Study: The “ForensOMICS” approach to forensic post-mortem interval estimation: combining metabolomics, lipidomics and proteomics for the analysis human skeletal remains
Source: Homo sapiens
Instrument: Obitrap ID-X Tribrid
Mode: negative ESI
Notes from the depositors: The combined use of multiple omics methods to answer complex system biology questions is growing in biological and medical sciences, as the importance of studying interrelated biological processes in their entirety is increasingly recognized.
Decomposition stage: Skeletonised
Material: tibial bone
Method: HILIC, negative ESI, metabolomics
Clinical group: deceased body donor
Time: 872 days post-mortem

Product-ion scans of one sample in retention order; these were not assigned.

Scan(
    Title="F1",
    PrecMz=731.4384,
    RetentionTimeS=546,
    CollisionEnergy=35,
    mz=[118.0511, 130.0512, 374.2922, 375.2957, 462.2882, 463.2897, 553.3403, 595.3875, 685.4388, 685.6206],
    i=[7, 7, 15, 13, 4, 9, 11, 11, 16, 100]
)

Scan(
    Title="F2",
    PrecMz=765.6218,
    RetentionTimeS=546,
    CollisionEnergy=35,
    mz=[441.5299, 611.5114, 627.5182, 628.5219, 629.3262, 629.5208, 701.5643, 703.5365, 719.5717],
    i=[4, 7, 22, 38, 4, 100, 5, 10, 59]
)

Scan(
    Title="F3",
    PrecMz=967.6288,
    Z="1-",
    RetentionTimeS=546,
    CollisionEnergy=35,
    mz=[127.0431, 127.9368, 218.0447, 224.9769, 225.0329, 308.0170, 368.7118, 530.7709, 965.9778],
    i=[52, 47, 64, 79, 69, 76, 67, 93, 100]
)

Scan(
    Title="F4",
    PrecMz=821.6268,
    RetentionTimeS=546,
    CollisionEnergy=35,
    mz=[93.0838, 164.8423, 175.9372, 194.7863, 288.8973, 314.1398, 352.9178, 453.8752, 481.8216, 622.2580, 626.6320, 729.4872, 771.6343],
    i=[17, 21, 25, 26, 33, 29, 30, 35, 31, 31, 32, 56, 100]
)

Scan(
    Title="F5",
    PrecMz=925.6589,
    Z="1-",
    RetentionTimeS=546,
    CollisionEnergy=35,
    mz=[102.0244, 110.0951, 112.9849, 133.8565, 138.8712, 334.7169, 378.7572, 465.4995, 687.0763, 736.3806, 797.6536],
    i=[10, 13, 100, 15, 17, 19, 23, 22, 21, 19, 81]
)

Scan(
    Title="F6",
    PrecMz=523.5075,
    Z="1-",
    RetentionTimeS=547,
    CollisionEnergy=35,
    mz=[205.8595, 236.9202, 284.2625, 307.1607, 390.1742, 523.5078],
    i=[3, 4, 3, 3, 4, 100]
)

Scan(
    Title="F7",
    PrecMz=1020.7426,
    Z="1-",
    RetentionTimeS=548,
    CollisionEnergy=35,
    mz=[104.0788, 121.9142, 130.1594, 135.1078, 196.1942, 535.3365, 631.5573, 703.0209, 736.2270, 858.6953, 916.2764, 1020.7420],
    i=[5, 4, 5, 5, 5, 8, 8, 6, 7, 8, 7, 100]
)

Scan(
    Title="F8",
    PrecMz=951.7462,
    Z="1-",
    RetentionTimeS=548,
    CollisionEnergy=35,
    mz=[107.8475, 115.8595, 138.0006, 176.9850, 227.0640, 227.0840, 339.4176, 363.9737, 410.2995, 466.9015, 497.4304, 841.0555, 905.4257],
    i=[43, 46, 60, 64, 69, 67, 86, 75, 71, 77, 100, 75, 74]
)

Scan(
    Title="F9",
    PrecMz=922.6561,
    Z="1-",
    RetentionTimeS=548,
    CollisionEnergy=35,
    mz=[94.9859, 105.1393, 112.9852, 124.0742, 216.0122, 284.7407, 490.8191, 742.6113, 744.3940, 744.6104, 786.4481, 876.7061],
    i=[22, 26, 79, 30, 43, 40, 38, 49, 47, 100, 45, 72]
)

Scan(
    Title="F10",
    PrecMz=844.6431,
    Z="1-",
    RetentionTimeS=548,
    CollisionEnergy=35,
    mz=[94.0417, 99.0742, 100.9329, 103.9115, 149.1851, 158.9743, 241.0585, 267.9160, 280.9133, 363.8121, 368.8360, 392.0299, 424.9561, 567.5693, 583.3011, 648.0439, 760.5179, 799.6434, 834.5450],
    i=[27, 31, 41, 28, 42, 44, 53, 48, 52, 52, 61, 51, 47, 52, 49, 51, 49, 100, 50]
)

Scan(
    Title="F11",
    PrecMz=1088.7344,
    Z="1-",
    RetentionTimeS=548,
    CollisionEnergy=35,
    mz=[104.0039, 109.0720, 122.8512, 141.0128, 209.1121, 218.1038, 421.7510, 479.4894, 479.8166, 554.6263, 712.2387, 791.0933],
    i=[42, 47, 56, 56, 67, 67, 84, 84, 78, 76, 100, 79]
)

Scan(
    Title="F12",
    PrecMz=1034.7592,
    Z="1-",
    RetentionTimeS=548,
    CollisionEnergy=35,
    mz=[108.1474, 114.9728, 114.9765, 134.9958, 146.9459, 252.0149, 259.0198, 331.7297, 345.8390, 630.4834, 872.7080, 1034.7594],
    i=[1, 2, 2, 2, 1, 2, 3, 2, 2, 15, 21, 100]
)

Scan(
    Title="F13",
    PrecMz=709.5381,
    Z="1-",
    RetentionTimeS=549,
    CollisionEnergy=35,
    mz=[85.9073, 91.9898, 112.9855, 177.1803, 332.2126, 356.0050, 646.9264, 688.5690, 699.6526],
    i=[53, 57, 100, 56, 63, 64, 76, 59, 66]
)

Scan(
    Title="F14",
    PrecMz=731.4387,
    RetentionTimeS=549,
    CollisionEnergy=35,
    mz=[130.0510, 135.0117, 162.9955, 267.2149, 298.2819, 311.2037, 318.8948, 326.0354, 374.2923, 375.2953, 419.3343, 462.2878, 463.2898, 483.8990, 552.3389, 553.3411, 594.3828, 595.3880, 685.4378, 685.6210, 709.0053],
    i=[9, 6, 6, 8, 8, 6, 5, 6, 19, 12, 11, 35, 70, 7, 21, 82, 11, 60, 100, 82, 7]
)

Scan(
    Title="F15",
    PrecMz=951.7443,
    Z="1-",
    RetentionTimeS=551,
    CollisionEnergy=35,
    mz=[100.9989, 103.1333, 115.0162, 120.0220, 127.1346, 193.1897, 226.0737, 230.8323, 331.6514, 371.0529, 416.1719, 558.0941, 561.7326, 614.7372],
    i=[54, 51, 61, 67, 67, 72, 83, 79, 79, 93, 81, 93, 100, 93]
)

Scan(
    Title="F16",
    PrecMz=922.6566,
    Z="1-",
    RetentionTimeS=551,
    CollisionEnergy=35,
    mz=[107.0124, 112.9849, 135.1449, 199.8590, 213.7478, 242.9129, 251.2134, 267.0001, 339.8151, 405.0491, 527.6682, 530.9565, 564.0638, 565.0270, 599.7979, 603.7246, 742.6025, 744.6028, 794.5547, 890.8994],
    i=[12, 100, 15, 17, 16, 19, 16, 19, 18, 18, 19, 19, 18, 21, 21, 24, 23, 50, 28, 21]
)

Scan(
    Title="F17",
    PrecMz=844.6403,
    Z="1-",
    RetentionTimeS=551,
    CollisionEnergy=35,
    mz=[100.8973, 100.9332, 130.9305, 150.8822, 188.7810, 208.9751, 228.9874, 358.7448, 478.5540, 545.5659, 657.9848, 660.0043, 785.6520, 809.6679],
    i=[10, 12, 11, 14, 17, 20, 18, 22, 20, 23, 20, 18, 100, 19]
)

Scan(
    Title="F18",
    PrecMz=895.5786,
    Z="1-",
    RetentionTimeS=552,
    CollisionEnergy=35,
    mz=[112.9849, 113.9544, 131.8465, 197.8164, 235.1808, 374.9086, 402.9997, 451.7915, 460.1084, 536.8389, 551.0683, 613.3334, 696.7448, 774.8840, 837.0117],
    i=[100, 31, 39, 47, 52, 57, 52, 50, 50, 52, 53, 66, 55, 55, 59]
)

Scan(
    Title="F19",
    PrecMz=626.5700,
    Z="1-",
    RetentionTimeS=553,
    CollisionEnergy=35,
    mz=[101.8848, 137.9613, 150.0955, 175.9121, 195.9967, 202.9685, 241.1801, 258.8420, 478.4426],
    i=[80, 87, 73, 87, 76, 100, 89, 83, 88]
)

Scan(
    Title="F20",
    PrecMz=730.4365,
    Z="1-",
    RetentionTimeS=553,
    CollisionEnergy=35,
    mz=[158.9747, 376.2420, 419.3364, 462.2881, 463.2910, 504.8103, 552.3384, 553.3405, 594.3854, 595.3884, 685.4379],
    i=[7, 9, 10, 31, 63, 6, 22, 81, 15, 67, 100]
)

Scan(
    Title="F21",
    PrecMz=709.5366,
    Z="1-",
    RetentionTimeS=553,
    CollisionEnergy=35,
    mz=[112.9857, 193.7703, 226.2364, 470.2622, 506.4832],
    i=[84, 71, 84, 79, 100]
)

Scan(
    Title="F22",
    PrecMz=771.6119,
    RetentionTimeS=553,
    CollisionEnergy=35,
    mz=[653.5846, 725.6061, 771.6119],
    i=[6, 100, 11]
)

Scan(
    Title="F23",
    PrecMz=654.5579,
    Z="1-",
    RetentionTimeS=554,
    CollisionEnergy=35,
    mz=[114.9789, 216.1370, 252.1628, 267.3100, 321.0644, 423.1794, 654.5565],
    i=[34, 28, 32, 29, 33, 37, 100]
)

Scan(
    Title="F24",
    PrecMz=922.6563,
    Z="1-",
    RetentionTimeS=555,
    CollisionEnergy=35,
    mz=[101.8673, 110.8655, 111.8580, 112.9848, 168.8737, 186.0517, 198.1399, 275.9933, 555.2295, 648.2815, 744.3951, 744.6055, 760.4437, 776.5471, 876.7003],
    i=[20, 19, 19, 43, 31, 29, 25, 34, 29, 41, 42, 100, 43, 40, 40]
)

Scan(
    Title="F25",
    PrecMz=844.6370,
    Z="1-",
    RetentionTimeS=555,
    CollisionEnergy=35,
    mz=[168.0422, 238.8810, 288.9083, 785.6509],
    i=[13, 5, 5, 100]
)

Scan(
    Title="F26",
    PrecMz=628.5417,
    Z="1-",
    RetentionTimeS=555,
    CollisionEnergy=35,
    mz=[91.0149, 129.9318, 222.1905, 273.0170, 299.3008, 342.3294, 356.4303, 534.2537, 592.5745, 628.5435],
    i=[29, 25, 29, 25, 26, 28, 28, 33, 33, 100]
)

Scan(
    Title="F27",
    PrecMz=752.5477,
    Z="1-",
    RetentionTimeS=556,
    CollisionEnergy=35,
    mz=[96.9595, 100.9329, 107.9432, 111.0387, 112.9850, 115.8595, 115.9200, 125.9585, 139.0061, 152.1298, 158.9746, 184.1222, 238.0058, 269.7802, 395.2252, 459.1039, 481.9019, 585.3814, 596.9162, 689.4786, 706.4988, 752.5544],
    i=[14, 80, 7, 8, 16, 8, 68, 8, 15, 9, 100, 11, 13, 14, 12, 12, 14, 15, 11, 13, 33, 32]
)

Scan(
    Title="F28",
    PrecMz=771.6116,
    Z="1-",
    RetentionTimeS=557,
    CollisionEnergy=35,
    mz=[653.5853, 725.6062, 771.6113],
    i=[7, 100, 18]
)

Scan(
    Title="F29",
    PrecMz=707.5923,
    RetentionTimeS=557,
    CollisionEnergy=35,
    mz=[82.9745, 112.9857, 263.2417, 422.1653, 453.4316, 540.5546, 613.5807, 617.5521, 635.5904, 661.6021],
    i=[14, 100, 15, 13, 14, 14, 16, 21, 14, 15]
)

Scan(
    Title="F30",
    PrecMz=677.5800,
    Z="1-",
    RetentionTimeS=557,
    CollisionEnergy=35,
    mz=[84.0085, 98.8521, 111.8459, 135.1493, 137.9790],
    i=[100, 58, 70, 61, 70]
)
